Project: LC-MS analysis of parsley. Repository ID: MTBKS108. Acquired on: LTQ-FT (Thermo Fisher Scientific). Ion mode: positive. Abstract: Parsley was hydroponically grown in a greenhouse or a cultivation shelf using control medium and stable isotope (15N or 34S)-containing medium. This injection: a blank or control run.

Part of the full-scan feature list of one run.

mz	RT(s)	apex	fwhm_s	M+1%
1105.026	1395	4.6e3	49	-
690.663	1395	4.5e3	16	-
552.527	1395	4.4e3	27	-
613.910	1397	6.2e3	38	-
690.650	1397	5.5e3	29	-
249.206	1399	6.9e3	42	20
287.221	1401	5.8e3	27	-
526.193	1404	7.7e3	16	-
392.287	1404	4.8e3	76	-
552.501	1404	4.5e3	16	-
581.580	1406	8.4e3	18	-
650.001	1406	7.4e3	18	-
266.232	1406	6.4e3	27	-
480.438	1406	5.7e3	13	-
649.993	1406	4.9e3	11	-
1104.977	1406	4.3e3	31	-
613.890	1410	5.6e3	20	-
552.518	1412	4.1e3	27	-
526.218	1421	7.0e3	24	-
613.919	1421	5.6e3	16	-
172.169	1421	4.8e3	42	-
581.571	1424	4.6e3	11	-
249.206	1435	7.0e3	27	-
232.980	1435	4.5e3	31	-
581.590	1437	8.0e3	22	-
526.202	1437	6.8e3	54	-
480.447	1437	5.4e3	27	-
1381.215	1437	5.3e3	45	-
736.671	1437	5.0e3	54	-
613.899	1437	5.0e3	27	-
274.006	1437	4.8e3	20	-
1104.994	1437	4.4e3	16	-
581.579	1439	7.1e3	7	-
613.890	1439	5.1e3	11	-
172.169	1439	4.8e3	53	-
287.221	1441	6.4e3	33	-
266.232	1441	6.1e3	45	-
690.634	1441	4.8e3	36	-
526.210	1444	7.1e3	13	-
650.019	1444	6.7e3	20	-
613.909	1444	5.5e3	25	-
480.454	1444	5.3e3	16	-
552.520	1444	4.3e3	20	-
581.598	1446	8.3e3	11	-
581.624	1453	7.6e3	13	-
526.233	1453	6.4e3	9	-
650.048	1453	6.2e3	9	-
480.472	1453	5.3e3	20	-
736.713	1453	5.2e3	20	-
613.935	1453	4.2e3	9	-
581.606	1455	7.4e3	25	-
650.028	1455	6.8e3	25	-
526.210	1457	7.2e3	22	-
287.221	1459	7.0e3	16	-
581.617	1462	6.8e3	27	-
650.039	1462	5.5e3	31	-
526.227	1462	4.9e3	36	-
1105.034	1462	4.1e3	25	-
304.248	1464	8.0e3	397	-
249.206	1464	7.3e3	42	-
480.451	1464	5.3e3	22	-
613.916	1466	5.2e3	25	-
690.652	1466	4.7e3	29	-
552.520	1466	4.5e3	22	-
613.905	1468	5.0e3	18	-
690.639	1468	4.7e3	27	-
287.221	1475	7.1e3	25	-
266.232	1477	6.4e3	38	25
581.586	1479	7.9e3	27	-
526.193	1479	7.2e3	27	-
613.889	1479	5.3e3	31	-
650.003	1482	6.6e3	20	-
736.661	1482	5.1e3	16	-
1381.195	1482	4.9e3	18	-
690.625	1482	4.7e3	22	-
480.433	1482	4.7e3	42	-
1381.221	1484	4.9e3	18	-
1104.991	1484	4.6e3	31	-
249.206	1486	6.8e3	54	-
480.440	1488	4.3e3	27	-
649.992	1491	5.9e3	29	-
172.169	1491	4.5e3	67	-
650.026	1495	6.6e3	22	-
1381.240	1495	5.2e3	13	-
690.652	1495	4.4e3	20	-
526.216	1497	6.0e3	43	-
581.595	1499	6.9e3	13	-
650.014	1499	5.7e3	11	-
581.605	1502	6.7e3	40	-
613.917	1502	4.4e3	27	-
526.187	1504	5.5e3	18	-
172.169	1504	4.7e3	43	-
392.287	1506	5.4e3	102	-
526.200	1511	7.8e3	14	-
274.006	1511	6.4e3	40	-
613.898	1511	5.5e3	47	-
480.445	1513	5.9e3	25	-
1381.231	1513	5.3e3	66	-
480.440	1513	4.6e3	18	-
581.586	1515	7.1e3	14	-
232.980	1515	5.7e3	36	-
690.631	1515	4.9e3	20	-
552.506	1515	4.2e3	25	-
249.206	1518	6.9e3	38	18
613.916	1520	4.5e3	14	-
266.232	1524	6.7e3	45	19
581.593	1529	8.0e3	18	-
650.012	1529	7.3e3	27	-
526.205	1529	7.1e3	18	-
690.638	1529	4.8e3	20	-
552.514	1529	4.5e3	29	-
287.221	1531	7.1e3	61	-
613.906	1531	5.0e3	23	-
1105.007	1533	4.1e3	50	-
581.578	1538	7.7e3	11	-
649.998	1538	7.0e3	16	-
526.191	1538	6.5e3	9	-
613.886	1538	5.0e3	18	-
690.620	1538	4.7e3	37	-
480.437	1538	4.3e3	16	-
279.159	1538	4.1e3	18	-
249.206	1545	7.4e3	28	-
690.646	1552	4.3e3	28	-
480.458	1556	4.9e3	46	-
581.610	1561	5.2e3	34	-
287.221	1563	6.8e3	40	18
392.287	1563	4.8e3	14	-
249.206	1565	6.4e3	31	19
736.685	1568	5.7e3	68	-
581.594	1570	8.1e3	18	-
650.011	1570	7.3e3	14	-
526.207	1570	6.9e3	39	-
480.450	1570	5.3e3	20	-
690.638	1570	5.0e3	18	-
232.980	1572	9.0e3	16	-
392.287	1572	6.0e3	58	-
232.979	1577	4.3e3	22	-
581.610	1579	7.9e3	13	-
526.196	1585	7.0e3	14	-
480.437	1588	5.3e3	34	-
736.676	1588	4.8e3	29	-
581.578	1590	7.9e3	27	-
613.885	1590	5.5e3	20	-
581.565	1592	6.0e3	9	-
649.987	1592	5.3e3	14	-
526.179	1595	6.0e3	14	-
480.426	1595	4.3e3	14	-
324.207	1599	9.5e3	34	17
649.998	1599	6.5e3	20	-
526.194	1599	6.4e3	16	-
552.500	1599	4.3e3	20	-
581.587	1601	7.8e3	18	-
480.445	1604	4.9e3	14	-
552.511	1604	4.3e3	16	-
287.221	1613	6.2e3	27	-
649.987	1613	5.3e3	13	-
581.568	1613	5.3e3	20	-
279.159	1613	4.2e3	77	-
581.597	1619	7.2e3	29	-
249.206	1619	6.9e3	36	-
736.688	1619	4.7e3	16	-
581.603	1628	7.6e3	43	-
232.980	1628	7.1e3	22	-
526.213	1628	6.7e3	43	-
650.025	1628	6.4e3	34	-
1381.256	1628	4.8e3	18	-
736.692	1628	4.8e3	20	-
613.913	1628	4.6e3	47	-
274.006	1631	7.7e3	52	-
480.456	1631	4.7e3	45	-
279.159	1631	4.3e3	16	-
1105.019	1631	4.3e3	18	-
480.465	1633	5.0e3	36	-
526.223	1635	7.5e3	25	-
650.037	1635	6.5e3	16	-
581.614	1637	7.2e3	11	-
287.221	1639	6.3e3	38	-
526.191	1642	4.9e3	9	-
552.509	1644	4.1e3	16	-
249.206	1651	6.9e3	25	-
736.660	1653	4.3e3	18	-
526.203	1657	6.6e3	32	-
266.232	1662	7.2e3	142	-
736.688	1662	4.9e3	11	-
232.980	1664	4.1e3	45	-
581.588	1666	6.4e3	7	-
324.207	1669	9.5e3	74	31
480.436	1671	4.8e3	25	-
581.572	1673	7.2e3	36	-
249.206	1673	6.3e3	16	-
613.884	1673	4.8e3	18	-
581.557	1678	6.1e3	11	-
526.173	1678	5.3e3	16	-
266.232	1682	7.6e3	81	-
287.221	1682	7.2e3	38	-
526.181	1682	6.5e3	18	-
480.429	1682	4.4e3	18	-
690.612	1684	4.7e3	23	-
249.206	1687	6.9e3	11	-
552.497	1687	4.6e3	43	-
274.006	1689	5.9e3	45	-
480.454	1691	5.5e3	22	-
736.676	1694	5.3e3	25	-
690.636	1694	4.8e3	74	-
526.208	1696	7.9e3	14	-
581.598	1696	7.6e3	22	-
650.019	1696	7.6e3	22	-
249.206	1700	7.7e3	58	-
1381.226	1700	5.1e3	22	-
581.590	1702	7.5e3	22	-
650.009	1702	7.1e3	20	-
526.202	1702	7.0e3	11	-
613.899	1702	5.5e3	31	-
526.214	1707	6.3e3	13	-
581.568	1709	6.3e3	27	-
392.287	1711	5.9e3	79	-
287.221	1714	6.3e3	38	-
613.889	1716	5.3e3	20	-
1104.980	1718	4.3e3	25	-
304.248	1720	5.0e3	16	-
480.439	1723	5.6e3	25	-
690.625	1723	5.1e3	11	-
581.582	1725	7.8e3	22	-
649.998	1725	7.5e3	25	-
736.662	1725	5.6e3	16	-
1381.183	1727	5.6e3	29	-
1104.961	1727	4.1e3	27	-
849.980	1727	4.1e3	27	-
581.571	1729	8.6e3	27	-
649.986	1729	7.4e3	18	-
690.615	1729	4.7e3	36	-
304.248	1734	5.8e3	25	-
480.419	1734	4.3e3	18	-
287.221	1736	5.2e3	13	-
613.877	1738	6.1e3	25	-
736.642	1738	5.9e3	11	-
480.427	1738	5.9e3	22	-
1104.938	1738	4.7e3	25	-
690.602	1738	4.6e3	18	-
552.493	1738	4.5e3	36	-
526.168	1743	5.5e3	43	-
392.287	1743	5.2e3	92	-
526.205	1750	4.7e3	18	-
526.177	1763	7.9e3	32	-
581.561	1763	7.7e3	16	-
649.977	1763	7.2e3	16	-
480.424	1763	5.8e3	29	-
304.248	1763	4.6e3	41	-
581.570	1770	7.3e3	34	-
649.991	1770	6.9e3	25	-
613.881	1770	5.1e3	11	-
480.432	1770	4.8e3	34	-
526.193	1772	6.1e3	14	-
650.013	1777	6.2e3	14	-
526.197	1786	8.1e3	38	-
552.507	1786	5.0e3	38	-
736.665	1788	5.4e3	38	-
581.573	1792	7.0e3	9	-
526.188	1792	6.5e3	16	-
613.882	1792	5.2e3	20	-
480.430	1792	4.8e3	11	-
1381.214	1795	5.6e3	29	-
581.587	1797	8.2e3	45	-
480.443	1797	6.6e3	67	-
613.896	1797	6.1e3	22	-
304.248	1803	4.2e3	22	26
480.452	1803	4.2e3	18	-
266.232	1806	8.2e3	92	15
526.207	1806	6.0e3	18	-
581.597	1806	6.0e3	16	-
649.992	1808	7.6e3	33	-
581.575	1810	7.9e3	18	-
526.188	1810	7.2e3	13	-
613.883	1810	6.0e3	9	-
480.435	1810	5.6e3	20	-
736.655	1810	5.5e3	18	-
1104.968	1810	4.5e3	18	-
287.221	1821	6.5e3	58	-
526.201	1824	8.1e3	13	-
552.514	1824	4.3e3	36	-
581.603	1824	4.2e3	18	-
581.590	1826	9.6e3	13	-
516.974	1826	6.0e3	1493	-
480.452	1826	4.3e3	20	-
442.011	1828	4.6e3	18	-
581.577	1832	8.6e3	22	-
249.206	1832	8.3e3	65	-
649.995	1832	7.4e3	22	-
613.885	1832	5.8e3	27	-
480.435	1832	5.4e3	13	-
736.660	1832	5.4e3	16	-
690.619	1832	5.3e3	40	-
1381.195	1832	5.0e3	16	-
552.498	1832	4.5e3	22	-
581.565	1837	7.0e3	13	-
294.264	1841	4.4e3	88	-
581.568	1850	7.4e3	20	-
526.182	1850	7.2e3	22	-
736.648	1850	5.3e3	16	-
480.427	1850	5.3e3	7	-
690.609	1850	4.6e3	25	-
324.207	1855	9.6e3	179	-
581.560	1859	6.3e3	11	-
526.175	1859	5.5e3	14	-
649.976	1859	5.1e3	11	-
650.011	1864	4.9e3	25	-
266.232	1866	8.2e3	31	-
526.206	1866	6.7e3	25	-
690.637	1866	4.2e3	31	-
1105.005	1866	4.1e3	20	-
480.449	1868	5.0e3	25	-
552.518	1868	4.2e3	22	-
736.663	1873	4.7e3	11	-
690.624	1873	4.2e3	11	-
1381.210	1875	4.7e3	27	-
581.603	1877	5.2e3	29	-
526.211	1879	6.0e3	14	-
480.455	1879	4.6e3	13	-
690.644	1879	4.4e3	13	-
249.206	1882	7.6e3	22	-
650.002	1886	6.4e3	27	-
526.197	1886	6.3e3	31	-
581.584	1888	7.4e3	25	-
480.440	1888	4.6e3	27	-
581.566	1893	6.1e3	16	-
526.182	1893	5.8e3	13	-
613.876	1893	4.2e3	20	-
480.425	1893	4.1e3	20	-
649.981	1895	5.2e3	16	-
266.232	1904	7.0e3	11	22
581.584	1906	7.2e3	9	-
526.200	1906	6.6e3	11	-
287.221	1906	6.2e3	88	23
613.899	1906	4.9e3	9	-
480.445	1906	4.6e3	9	-
736.668	1906	4.1e3	11	-
324.207	1909	8.7e3	25	-
526.192	1909	6.8e3	20	-
581.594	1909	4.2e3	23	-
266.232	1911	7.9e3	54	20
249.206	1916	7.6e3	14	-
581.575	1918	7.2e3	61	-
526.186	1918	5.5e3	25	-
392.287	1920	5.6e3	256	-
287.221	1922	5.6e3	20	-
526.177	1925	5.0e3	27	-
581.540	1929	5.4e3	16	-
526.156	1929	5.2e3	23	-
249.206	1931	7.1e3	43	-
581.551	1938	6.7e3	25	-
649.967	1938	6.0e3	41	-
613.858	1938	4.7e3	20	-
526.163	1941	6.3e3	23	-
1381.125	1941	4.7e3	25	-
480.408	1941	4.7e3	23	-
304.248	1941	4.2e3	72	-
287.221	1945	6.3e3	25	-
256.175	1947	4.6e3	20	-
526.171	1950	6.5e3	25	-
613.866	1950	5.0e3	48	-
736.628	1950	4.9e3	38	-
227.983	1952	4.8e3	7	-
736.654	1958	4.7e3	21	-
649.991	1961	6.2e3	23	-
581.572	1968	6.6e3	23	-
287.221	1968	6.2e3	74	-
526.191	1968	5.8e3	19	-
613.883	1968	4.6e3	23	-
1381.178	1968	4.5e3	19	-
480.436	1968	4.2e3	17	-
249.206	1980	7.6e3	33	20
581.584	1980	6.3e3	9	-
198.185	1980	4.3e3	149	-
480.413	1984	5.0e3	16	-
649.950	1986	4.1e3	9	-
480.422	1991	5.0e3	48	-
581.561	1993	6.5e3	60	-
649.978	1993	5.8e3	23	-
581.535	2000	4.3e3	21	-
581.545	2002	6.1e3	23	-
649.965	2002	5.1e3	9	-
613.856	2002	4.4e3	9	-
279.159	2009	4.7e3	48	-
526.174	2012	5.4e3	16	-
1381.139	2012	4.3e3	23	-
581.568	2016	7.2e3	39	-
526.183	2016	6.5e3	34	-
480.429	2016	5.1e3	25	-
613.879	2016	4.9e3	23	-
736.649	2016	4.5e3	23	-
581.578	2025	7.1e3	11	-
526.190	2025	6.2e3	14	-
480.434	2025	4.8e3	11	-
736.659	2025	4.5e3	23	-
650.002	2028	6.3e3	18	-
613.890	2028	4.3e3	16	-
249.206	2032	7.3e3	39	20
581.584	2035	6.8e3	21	-
526.196	2035	6.1e3	18	-
736.668	2035	4.1e3	21	-
